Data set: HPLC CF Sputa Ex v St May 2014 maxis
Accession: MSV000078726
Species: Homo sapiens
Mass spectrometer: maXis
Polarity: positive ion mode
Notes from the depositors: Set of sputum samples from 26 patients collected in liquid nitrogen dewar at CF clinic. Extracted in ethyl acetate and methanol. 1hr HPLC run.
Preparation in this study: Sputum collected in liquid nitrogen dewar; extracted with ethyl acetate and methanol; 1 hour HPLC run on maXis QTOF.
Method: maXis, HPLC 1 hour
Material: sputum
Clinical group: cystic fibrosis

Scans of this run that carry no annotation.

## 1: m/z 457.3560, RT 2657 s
165.0882[5]
193.0866[4]
205.0990[3]
207.0886[2]
211.0909[2]
215.1343[3]
219.1043[2]
237.1197[3]
255.1635[2]
257.1429[3]
271.1542[2]
274.0695[3]
287.1826[3]
301.1469[3]
321.1934[4]
321.2789[2]
323.1242[3]
333.1697[3]
369.2567[2]
381.2922[3]
385.2082[2]
389.1128[2]
390.2511[2]
391.1669[3]
401.3037[3]
403.2015[2]
428.2743[3]
457.3496[100]

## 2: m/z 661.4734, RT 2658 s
161.0594[7]
179.0740[12]
207.0658[24]
208.0676[5]
225.0771[100]
226.0792[23]
226.9510[5]
243.0876[6]
377.1962[8]
489.3186[12]
490.3189[6]
546.3744[4]
549.3397[15]
550.3426[4]
601.4456[24]
602.4431[9]
658.5027[9]
659.4453[5]
659.5043[6]

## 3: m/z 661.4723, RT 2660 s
158.9646[4]
179.0724[5]
189.0556[6]
207.0657[20]
225.0767[100]
226.0797[17]
227.0888[6]
243.0878[12]
377.1928[5]
489.3199[18]
490.3206[7]
546.3781[5]
549.3387[20]
550.3474[5]
591.4882[6]
592.4990[7]
601.4429[25]
602.4492[11]
658.4985[8]
659.5096[5]
661.4628[43]

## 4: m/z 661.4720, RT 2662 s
161.0629[7]
162.0609[5]
179.0720[10]
189.0552[9]
207.0657[34]
225.0766[100]
226.0796[18]
226.9487[6]
227.0856[5]
243.0865[14]
377.1927[7]
437.2219[5]
489.3181[20]
490.3221[5]
546.3723[4]
549.3398[21]
550.3528[7]
591.4936[10]
601.4432[30]
602.4516[11]
603.4570[6]
658.5115[11]
659.5099[12]
661.4672[83]

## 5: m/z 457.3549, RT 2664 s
66.8983[3]
147.0057[3]
161.0940[3]
180.0681[3]
181.0835[3]
191.1850[3]
204.1037[3]
233.1137[3]
237.0832[3]
237.1138[3]
265.1277[3]
291.0913[4]
292.8410[3]
301.1782[3]
319.2225[3]
331.7090[3]
364.2292[4]
365.1634[3]
371.2452[4]
371.3275[3]
385.1812[5]
399.1753[3]
413.2870[3]
436.2907[4]
443.2668[3]
455.1807[3]
455.3368[5]
457.3513[100]

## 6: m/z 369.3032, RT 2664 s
71.0027[11]
119.0795[9]
120.0907[9]
121.1027[17]
123.1308[10]
133.1058[10]
134.1049[10]
135.1178[10]
141.0950[9]
145.1050[10]
147.1161[17]
157.0815[11]
159.1342[9]
161.1345[12]
162.0724[10]
175.1558[12]
187.1623[10]
195.1009[10]
203.9931[10]
211.9993[10]
215.1783[20]
256.0795[10]
264.1672[11]
318.0763[9]
324.3320[9]
325.3192[10]
367.2642[9]
369.2997[100]

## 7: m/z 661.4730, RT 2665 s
158.9623[7]
161.0605[10]
179.0720[8]
189.0582[5]
197.0822[5]
207.0663[19]
225.0768[100]
226.0797[13]
226.9538[4]
243.0866[14]
265.0744[4]
295.1187[4]
377.1954[8]
378.1965[5]
489.3238[22]
490.3222[8]
546.3768[5]
549.3390[13]
591.4977[8]
592.4996[5]
601.4464[33]
602.4481[7]
658.5000[7]
659.5037[6]
661.4657[54]

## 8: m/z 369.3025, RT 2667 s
119.0818[7]
120.0885[7]
123.0463[6]
125.0169[7]
131.0531[6]
135.1167[6]
137.0569[6]
141.0901[6]
147.1181[12]
161.1312[16]
163.0078[8]
165.0477[6]
173.1387[8]
177.0897[6]
195.1096[6]
197.1197[7]
198.0087[7]
203.1789[7]
209.0739[6]
212.1471[6]
229.1960[6]
259.2522[6]
293.1750[6]
301.1648[6]
305.1809[7]
311.1761[6]
318.2215[6]
369.3004[100]

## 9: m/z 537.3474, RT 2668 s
149.0595[14]
158.9671[11]
167.0658[19]
195.0656[14]
196.0647[8]
211.0595[8]
213.0768[46]
214.0821[12]
226.9524[12]
252.2707[21]
264.2690[100]
265.2687[10]
269.1487[11]
282.2822[9]
322.1641[8]
335.1769[10]
365.1959[11]
421.2502[10]
423.1986[15]
425.2100[38]
425.2443[9]
477.3210[31]
484.3106[8]
495.2599[9]
533.3654[9]
535.3228[19]
535.3925[16]
537.3416[36]

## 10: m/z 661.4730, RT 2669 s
161.0605[5]
179.0718[12]
189.0567[8]
197.0772[4]
207.0653[24]
225.0777[100]
226.0827[17]
226.9516[4]
227.0871[9]
243.0889[16]
437.2234[7]
489.3221[15]
490.3253[7]
549.3417[25]
550.3412[9]
591.4932[11]
592.5053[4]
601.4473[22]
602.4565[10]
603.4457[6]
658.5002[12]
659.4978[7]
661.4671[64]

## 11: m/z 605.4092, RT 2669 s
151.1160[8]
179.0048[9]
179.0713[20]
181.0829[8]
207.0679[29]
225.0763[100]
226.0789[16]
226.9513[20]
263.1299[8]
281.1472[19]
293.1803[10]
321.1307[11]
409.3066[8]
433.2536[10]
434.2581[8]
434.2717[8]
490.3219[16]
493.2801[26]
494.2774[12]
495.3007[9]
543.3784[13]
544.3830[11]
545.3906[17]
601.4736[14]
602.4420[46]
603.3904[15]
603.4415[21]
605.4029[49]

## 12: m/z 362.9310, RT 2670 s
135.0670[6]
136.1136[7]
146.1455[6]
158.9646[100]
179.1100[6]
193.0875[11]
205.1281[7]
226.9531[52]
233.1150[8]
243.1030[9]
261.0324[8]
279.2131[6]
291.1497[6]
293.1646[7]
303.1491[6]
303.2302[9]
305.2074[7]
319.1948[9]
332.2931[11]
359.1997[15]
359.2340[16]
359.2582[11]
359.3048[10]
360.2330[11]
360.2589[11]
361.1636[14]
361.2376[32]
361.2739[48]

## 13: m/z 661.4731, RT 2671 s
151.0805[5]
161.0632[9]
179.0732[9]
189.0557[6]
197.0795[7]
207.0665[17]
208.0722[5]
225.0773[100]
226.0820[18]
226.9543[6]
227.0842[5]
243.0881[12]
377.1948[8]
488.3126[4]
489.3192[23]
490.3270[7]
546.3823[6]
549.3407[18]
550.3497[6]
591.4910[5]
601.4440[15]
602.4476[10]
603.4567[4]
658.5058[15]
659.4953[6]
661.4675[51]

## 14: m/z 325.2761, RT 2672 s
72.0455[100]
139.0735[92]
161.1071[64]
184.2201[74]
186.2173[70]
188.2278[68]
192.1518[64]
201.1409[60]
202.0669[64]
204.0418[62]
211.8724[57]
228.9075[57]
231.8501[21]
235.0980[66]
237.1359[57]
243.0607[72]
247.2293[72]
248.8891[32]
253.1420[91]
256.1595[40]
267.1721[77]
269.1388[66]
281.1470[45]
286.3149[58]
290.0313[58]
310.3160[38]
322.3217[66]
323.2541[91]

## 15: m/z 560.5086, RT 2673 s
158.9663[29]
181.0813[20]
195.1096[18]
226.9552[49]
249.1558[21]
263.1242[29]
264.8436[20]
291.1600[24]
307.1597[33]
319.2234[21]
330.1690[20]
417.2933[19]
427.3167[27]
446.2546[31]
451.3094[26]
501.4019[19]
501.4268[27]
513.3840[22]
541.4322[25]
557.0814[19]
557.3784[37]
557.4302[77]
557.4861[68]
558.3698[22]
558.4004[25]
558.4554[33]
558.5385[30]
560.5023[100]

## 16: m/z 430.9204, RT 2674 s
134.0499[9]
137.9805[8]
158.8812[10]
158.9669[100]
165.0632[8]
179.0722[8]
203.1111[13]
219.0550[8]
226.9528[44]
230.0912[8]
231.0604[8]
231.0997[9]
240.1029[10]
275.1196[9]
275.1644[8]
279.1267[8]
291.2379[8]
314.1843[9]
318.2506[8]
319.1984[8]
359.1763[8]
375.2694[9]
375.3251[11]
385.2992[8]
389.2945[8]
427.3254[8]
429.2863[8]
429.3205[15]

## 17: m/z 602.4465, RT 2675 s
137.0990[12]
158.9636[29]
163.0766[11]
181.0866[16]
197.0847[11]
207.0669[51]
208.0690[10]
225.0770[98]
226.0819[13]
226.9513[46]
333.2059[12]
337.2141[11]
361.2724[15]
391.3491[12]
409.2776[10]
433.2531[22]
490.3182[36]
491.3141[14]
493.2824[34]
513.4648[15]
544.3956[14]
545.3892[20]
546.4034[19]
599.4379[15]
599.5280[21]
600.4238[13]
600.5404[14]
602.4486[100]

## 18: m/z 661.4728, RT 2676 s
161.0608[7]
179.0700[10]
189.0547[7]
207.0663[20]
207.1405[4]
208.0701[5]
225.0774[100]
226.0793[14]
226.9536[7]
243.0881[10]
305.1830[4]
377.1918[11]
403.3379[5]
489.3170[25]
490.3193[7]
546.3725[5]
547.3817[4]
549.3426[18]
550.3358[6]
591.4918[7]
592.4903[8]
601.4465[18]
602.4510[6]
603.4456[5]
657.5746[4]
658.5029[15]
659.4985[8]
661.4644[46]

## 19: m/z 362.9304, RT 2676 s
122.1169[9]
137.0499[8]
147.0637[7]
158.9643[100]
184.0713[9]
193.0797[8]
201.1151[7]
209.1083[10]
226.9535[48]
237.1122[11]
275.2019[9]
277.1685[7]
278.8857[8]
303.1556[10]
305.2140[8]
307.1642[9]
332.2926[9]
359.1920[12]
359.2013[14]
359.2160[10]
359.2593[14]
359.2979[27]
360.2227[12]
360.2557[8]
360.3056[9]
361.1983[15]
361.2264[43]
361.2699[54]

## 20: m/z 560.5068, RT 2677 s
151.0742[17]
158.9650[25]
163.1155[19]
226.9516[18]
263.1631[15]
279.1529[15]
283.0667[18]
288.1206[16]
319.1943[27]
333.1848[16]
334.1217[24]
357.2017[16]
445.3376[21]
446.2517[30]
447.2543[20]
451.3101[21]
459.3458[23]
472.4279[15]
497.3608[16]
499.4476[17]
543.4374[16]
556.4717[17]
557.3456[28]
557.4437[80]
558.3694[32]
558.4125[37]
558.4445[32]
560.5011[100]

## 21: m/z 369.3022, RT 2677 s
119.0888[50]
119.1056[52]
120.1234[45]
133.1005[48]
147.1129[67]
147.1309[53]
150.1572[49]
161.1331[60]
183.0745[50]
186.1408[49]
194.1993[50]
197.8825[46]
201.1602[50]
219.2165[46]
235.1341[43]
237.1507[75]
259.2464[44]
260.2423[43]
291.1594[50]
293.1885[50]
301.1785[43]
309.1746[49]
312.3362[43]
324.3232[50]
329.2151[48]
347.1789[44]
366.2132[44]
369.2986[100]

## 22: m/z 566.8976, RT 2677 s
153.0505[4]
158.9661[53]
159.9707[6]
165.1345[5]
193.0510[5]
226.9524[100]
227.9560[5]
228.9559[9]
243.1873[4]
257.1973[5]
263.1824[4]
299.1082[5]
353.2160[4]
355.2464[4]
393.3098[4]
451.2971[7]
503.1890[5]
503.3719[4]
563.3845[9]
564.3748[10]

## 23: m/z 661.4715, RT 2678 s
161.0598[7]
179.0709[8]
181.0834[5]
207.0667[36]
208.0753[4]
225.0760[100]
226.0823[13]
226.9496[4]
243.0867[11]
377.1920[7]
378.1979[5]
437.2166[5]
489.3201[15]
490.3188[6]
546.3740[4]
549.3408[11]
550.3463[5]
591.5035[8]
592.4999[5]
601.4404[23]
602.4434[9]
658.5038[8]
659.5106[5]
661.4647[50]

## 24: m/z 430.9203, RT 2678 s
122.0959[14]
124.0802[15]
158.9656[100]
162.0088[12]
163.0786[14]
165.0934[12]
167.0716[13]
178.0485[14]
179.1061[14]
189.0109[12]
191.0680[15]
219.1691[14]
226.9522[33]
229.2408[13]
233.1773[12]
237.1443[14]
247.1722[12]
285.2517[12]
302.2073[16]
319.1797[12]
333.9288[15]
359.2145[12]
363.1332[15]
384.1631[16]
399.3022[12]
413.2249[15]
414.2481[16]
429.2817[12]

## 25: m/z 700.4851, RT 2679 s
158.9643[20]
184.0740[64]
193.0831[5]
226.9528[100]
227.9612[5]
228.1397[4]
256.1335[5]
274.1445[14]
275.1518[6]
302.1412[5]
303.1414[5]
317.1801[5]
320.1492[43]
321.1549[14]
358.2125[4]
362.9261[5]
479.2565[4]
483.2338[4]
528.3272[8]
588.3569[5]
591.3786[6]
640.4594[8]
641.4597[6]
697.5162[4]
700.4771[21]

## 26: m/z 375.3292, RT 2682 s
148.0874[43]
158.9882[47]
163.1114[46]
164.0804[43]
165.0548[56]
177.1552[53]
189.9877[50]
192.0792[53]
205.0885[50]
214.1669[52]
219.0893[47]
221.1070[44]
231.1440[48]
258.0297[48]
265.1076[68]
271.1143[43]
283.2666[52]
289.1872[51]
303.1062[45]
305.1903[44]
315.1599[49]
317.1469[92]
317.1868[43]
356.9939[70]
371.2559[85]
373.2300[77]
373.2854[44]
375.3282[100]

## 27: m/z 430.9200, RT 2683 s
146.9789[18]
149.0472[20]
149.0885[19]
151.0640[19]
151.1133[19]
158.9643[100]
161.0934[19]
164.9858[21]
193.0836[34]
197.0074[18]
221.0850[19]
226.9579[47]
247.1655[19]
261.1438[18]
275.1609[20]
279.2018[20]
359.1687[31]
363.2122[20]
365.2046[18]
366.3414[22]
375.3149[33]
377.2219[19]
386.1878[18]
396.2242[19]
427.2662[18]
429.2484[21]
429.2940[23]
429.3246[33]

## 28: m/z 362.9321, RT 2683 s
137.0984[7]
140.0853[7]
157.1583[7]
158.9650[100]
179.1004[12]
226.9495[56]
227.0120[7]
227.9595[10]
231.0896[7]
235.1384[9]
251.1312[12]
253.1013[7]
253.1407[7]
291.1246[6]
291.2276[13]
301.2134[18]
303.1531[8]
347.2063[7]
359.2080[17]
359.2174[21]
359.2320[11]
359.2473[19]
359.3122[8]
360.2631[13]
360.3121[7]
361.1599[13]
361.2357[43]
361.2675[91]

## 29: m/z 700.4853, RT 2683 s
158.9637[20]
184.0736[100]
185.0774[16]
193.0905[6]
219.1432[6]
226.9516[86]
228.1378[9]
256.1329[9]
257.1307[7]
265.1019[6]
275.1202[6]
292.1563[13]
302.1397[31]
308.1535[6]
320.1508[62]
321.1493[16]
339.2943[7]
350.2151[6]
362.9228[14]
369.1927[6]
416.2064[6]
446.2474[7]
528.3271[12]
561.4897[6]
588.3422[6]
591.3897[11]
640.4547[13]
641.4504[9]

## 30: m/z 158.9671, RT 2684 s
66.0939[47]
89.0293[42]
112.0580[46]
115.0519[37]
120.0709[48]
133.0772[27]
134.0955[53]
135.0942[100]
139.0711[46]
141.0447[52]
141.0636[31]
145.0963[74]
157.0960[47]

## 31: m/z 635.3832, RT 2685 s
158.9663[14]
177.0923[12]
205.0881[28]
206.0865[10]
211.0961[9]
215.0655[9]
223.0983[12]
226.9524[54]
233.0832[19]
237.1097[9]
251.0922[100]
252.0989[18]
269.1018[26]
270.1019[9]
290.1475[9]
307.1547[18]
308.1528[6]
325.1643[14]
460.2622[9]
521.2980[7]
523.2536[6]
575.3568[15]
576.3580[10]
577.3600[8]
631.3969[15]
632.4131[13]
633.4272[13]
635.3791[22]

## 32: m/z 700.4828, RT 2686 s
158.9622[14]
184.0738[100]
226.9536[66]
228.1401[14]
246.1487[12]
251.0893[10]
256.1350[21]
265.1124[7]
274.1446[27]
292.1505[8]
293.1497[9]
302.1404[15]
304.1496[9]
320.1494[74]
321.1513[23]
322.1613[7]
339.2943[8]
376.2088[11]
416.2026[8]
427.2962[7]
472.2748[7]
528.3318[11]
588.3561[19]
631.3918[7]
632.3907[7]
640.4510[14]
641.4510[9]
700.4771[56]

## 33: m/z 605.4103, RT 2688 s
153.0479[12]
175.0736[14]
207.0671[19]
208.0678[15]
225.0769[100]
226.0822[25]
226.9494[16]
227.0796[12]
235.1278[12]
253.1128[13]
275.1670[15]
281.1436[22]
433.2506[16]
490.3142[25]
491.3195[13]
493.2764[54]
494.2818[13]
495.2858[23]
543.4322[12]
545.3799[23]
601.3987[17]
601.4597[46]
601.5176[18]
602.4391[50]
602.5363[12]
603.4514[60]
603.5096[14]
605.4023[100]

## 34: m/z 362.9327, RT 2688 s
158.9652[100]
181.0870[13]
193.0819[13]
207.0974[12]
226.9532[22]
244.9111[10]
251.1300[13]
264.0732[10]
289.0999[12]
291.2330[19]
293.1387[10]
293.1718[12]
295.1501[10]
301.2115[12]
303.1643[14]
305.2093[12]
307.1393[13]
319.1514[12]
347.2254[11]
350.8673[12]
359.2006[29]
359.2520[31]
360.2585[12]
361.1631[31]
361.2013[58]
361.2338[43]
361.2693[89]
361.3701[10]

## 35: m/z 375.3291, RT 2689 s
69.8995[29]
123.1165[29]
141.0877[26]
142.0864[26]
149.0889[26]
155.1065[26]
158.9787[29]
177.0710[32]
191.0587[39]
217.1172[34]
248.0955[27]
258.1455[29]
263.1566[31]
271.1612[36]
275.1240[29]
277.1796[39]
290.1017[34]
313.1872[31]
315.2668[28]
317.2065[50]
318.1826[27]
319.1950[35]
329.1177[29]
329.1790[33]
333.1703[47]
335.2058[27]
362.1908[28]
375.3290[100]

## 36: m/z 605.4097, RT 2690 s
137.0988[18]
179.0738[23]
181.0849[33]
197.0795[14]
207.0676[32]
208.0716[13]
224.0802[16]
225.0771[100]
226.0781[20]
247.1308[14]
321.1289[15]
337.2038[15]
338.1913[15]
345.2808[14]
361.2794[21]
433.2596[21]
449.2627[14]
490.3188[38]
493.2787[50]
503.3986[14]
545.3792[33]
547.4035[15]
600.5269[14]
601.4695[39]
602.4408[66]
602.5526[20]
603.4436[60]
605.4072[85]

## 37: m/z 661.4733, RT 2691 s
161.0623[9]
179.0716[11]
189.0570[9]
207.0670[26]
208.0708[5]
225.0774[100]
226.0806[16]
243.0880[8]
377.1978[10]
437.2165[4]
489.3207[25]
490.3207[6]
549.3435[21]
550.3442[6]
601.4447[21]
602.4503[13]
603.4510[4]
658.5070[10]
659.5045[6]
661.4678[60]

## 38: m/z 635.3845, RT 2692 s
158.9666[12]
187.0773[16]
205.0884[13]
211.0987[18]
223.0981[21]
226.9539[22]
233.0846[29]
234.0861[9]
251.0930[100]
252.0962[15]
253.1048[8]
269.1035[39]
301.2121[8]
307.1602[8]
308.1525[12]
325.1677[16]
463.2350[11]
464.2256[8]
519.2938[8]
521.3076[11]
572.3986[10]
575.3551[17]
576.3541[12]
631.3927[10]
632.4161[18]
633.4228[18]
633.4787[9]
635.3759[31]

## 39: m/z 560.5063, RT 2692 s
233.1158[6]
253.1453[6]
301.2157[100]
302.2188[19]
302.2454[6]
334.1253[10]
347.2851[7]
373.2068[7]
375.3355[7]
415.3732[8]
428.2411[12]
431.2441[8]
433.3671[7]
446.2456[12]
447.2520[11]
451.2960[14]
457.3611[6]
474.4482[7]
489.4157[8]
500.4406[6]
501.3967[6]
504.3507[6]
515.3395[6]
557.4458[39]
558.3766[16]
558.4384[14]
558.5005[8]
560.5049[51]

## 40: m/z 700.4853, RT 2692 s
150.0898[6]
184.0752[100]
185.0777[7]
219.1006[6]
226.9529[24]
246.1544[8]
251.0947[6]
256.1387[8]
263.1251[6]
265.1054[5]
274.1440[14]
284.1306[9]
292.1613[9]
302.1422[20]
320.1514[55]
320.1944[6]
321.1565[15]
339.2903[10]
395.2218[9]
528.3332[14]
560.5034[6]
588.3505[10]
590.3628[7]
591.3785[6]
635.3651[5]
640.4523[18]
641.4510[10]
697.5240[6]

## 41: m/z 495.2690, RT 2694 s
123.0430[8]
123.0861[8]
130.1647[11]
157.0668[9]
157.0867[8]
158.9675[43]
165.0887[8]
167.0824[8]
193.0836[13]
223.1083[8]
226.9532[15]
277.2098[11]
321.1854[8]
322.1288[8]
325.1571[9]
326.1813[8]
383.2057[12]
383.2352[8]
427.3256[11]
433.2186[12]
435.2333[10]
439.1985[14]
491.2812[9]
491.3127[9]
492.3016[9]
492.3487[11]
493.2916[15]
495.2686[100]

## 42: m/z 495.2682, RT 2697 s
54.9553[6]
137.1387[9]
155.0895[6]
158.9658[18]
163.1529[6]
191.1086[6]
209.0742[6]
289.0964[10]
317.1769[6]
321.2160[6]
369.2033[7]
383.2120[8]
391.2727[6]
425.1871[6]
431.3154[8]
439.2047[20]
447.3341[6]
475.3260[6]
491.3185[12]
491.3645[9]
491.3722[10]
491.4105[8]
492.2554[11]
492.3224[9]
493.2594[14]
493.3084[12]
493.4229[6]
495.2644[100]

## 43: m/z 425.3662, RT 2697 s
123.0837[21]
135.0394[19]
146.9869[18]
157.0768[16]
167.0362[20]
181.0981[19]
208.0692[18]
209.0685[17]
237.1066[30]
237.1513[25]
251.1295[17]
255.0660[18]
267.1234[19]
277.1614[16]
291.2177[19]
295.1945[18]
301.1102[18]
307.1681[23]
311.1489[21]
314.8440[17]
321.1697[17]
326.1564[16]
361.1805[17]
361.2802[31]
363.2899[19]
365.1892[27]
405.2205[16]
425.3600[100]

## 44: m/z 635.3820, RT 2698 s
187.0778[12]
189.0927[7]
205.0893[25]
211.0981[30]
223.0979[16]
226.9549[7]
233.0846[32]
234.0877[7]
251.0937[100]
252.1004[17]
269.1035[38]
270.1081[13]
271.1196[10]
308.1485[13]
325.1654[10]
403.2235[7]
463.2319[10]
515.3406[9]
519.2922[8]
521.3118[8]
523.2548[8]
572.3919[17]
575.3591[23]
576.3628[11]
577.3650[7]
632.4167[13]
633.4259[15]
635.3806[33]

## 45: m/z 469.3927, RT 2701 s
116.0486[3]
137.0573[2]
151.0698[2]
151.1529[3]
172.0200[3]
172.1167[13]
173.1230[4]
198.9671[6]
200.0034[3]
242.9462[4]
249.0776[3]
252.1688[3]
253.1072[2]
261.1452[3]
277.2003[3]
288.2365[3]
291.2417[3]
347.2207[2]
378.2367[3]
400.2979[2]
401.2971[3]
403.2952[2]
407.3143[3]
429.3428[3]
431.3434[3]
456.4815[3]
466.2663[2]
469.3880[100]

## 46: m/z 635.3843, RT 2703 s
158.9663[8]
187.0754[25]
205.0859[15]
209.0820[13]
211.0970[42]
215.0691[10]
223.0979[10]
226.9540[33]
233.0829[23]
249.1121[13]
251.0930[100]
252.0953[11]
269.1028[42]
270.1064[15]
271.1204[8]
293.1798[7]
307.1514[16]
308.1490[11]
325.1693[18]
460.2692[10]
463.2327[17]
519.2973[8]
572.3940[12]
573.4019[7]
575.3538[20]
632.4120[19]
633.4319[12]
635.3758[36]

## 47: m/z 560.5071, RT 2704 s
145.1075[15]
151.0694[14]
179.0870[14]
192.0706[13]
248.1364[14]
267.1586[21]
295.1598[14]
301.2122[60]
302.2208[17]
320.1472[14]
337.2441[14]
348.2671[14]
355.1491[14]
403.3141[14]
405.2932[14]
439.3951[16]
489.3947[20]
496.2551[17]
499.4682[15]
503.3899[19]
515.3118[14]
541.4157[18]
542.5016[17]
544.4748[14]
557.4402[72]
557.4846[29]
558.4442[52]
560.4990[100]

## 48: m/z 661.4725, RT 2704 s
161.0584[5]
179.0703[11]
189.0553[7]
207.0655[21]
207.0923[4]
225.0767[100]
226.0801[14]
243.0860[7]
377.1944[7]
489.3194[23]
490.3247[5]
546.3771[5]
549.3391[18]
550.3397[6]
591.4932[6]
601.4442[22]
602.4416[10]
658.5001[11]
659.5049[6]
661.4650[56]

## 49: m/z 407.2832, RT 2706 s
133.9183[24]
133.9758[20]
135.0052[26]
149.0257[20]
171.0193[24]
183.0253[91]
184.0714[20]
189.1668[21]
192.0768[21]
235.1308[20]
237.1152[34]
264.2639[45]
277.1276[20]
277.2091[21]
289.2047[21]
294.1456[20]
295.1501[100]
295.1873[28]
296.1533[23]
319.1087[20]
346.2529[24]
349.1633[25]
349.2081[30]
351.1727[28]
403.2392[21]
403.3175[39]
404.3159[21]
405.2470[66]

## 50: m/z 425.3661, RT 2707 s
123.1208[7]
146.9767[7]
151.0715[8]
163.0735[7]
167.0330[9]
179.1007[6]
193.0838[7]
195.0866[6]
209.0836[6]
215.1298[7]
221.1233[7]
223.0829[7]
261.0958[6]
264.1279[6]
267.1548[6]
275.1602[6]
281.0959[6]
293.1747[6]
301.1814[8]
309.0901[6]
315.2062[7]
335.2017[7]
352.1905[7]
358.1525[9]
421.2438[10]
423.2450[6]
423.3956[6]
425.3601[100]

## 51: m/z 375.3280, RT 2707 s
133.0613[100]
141.0839[75]
158.9634[68]
165.0895[66]
177.0893[68]
178.1387[78]
191.0666[64]
198.9746[64]
203.0960[69]
205.9371[69]
206.0883[81]
229.1022[75]
233.2744[78]
235.1337[64]
238.0514[69]
249.1094[68]
251.1235[73]
259.0916[80]
259.2420[71]
262.1411[85]
273.1880[73]
305.1490[73]
313.1656[78]
315.1340[85]
317.2181[76]
333.2024[83]
373.2173[75]
375.3248[71]
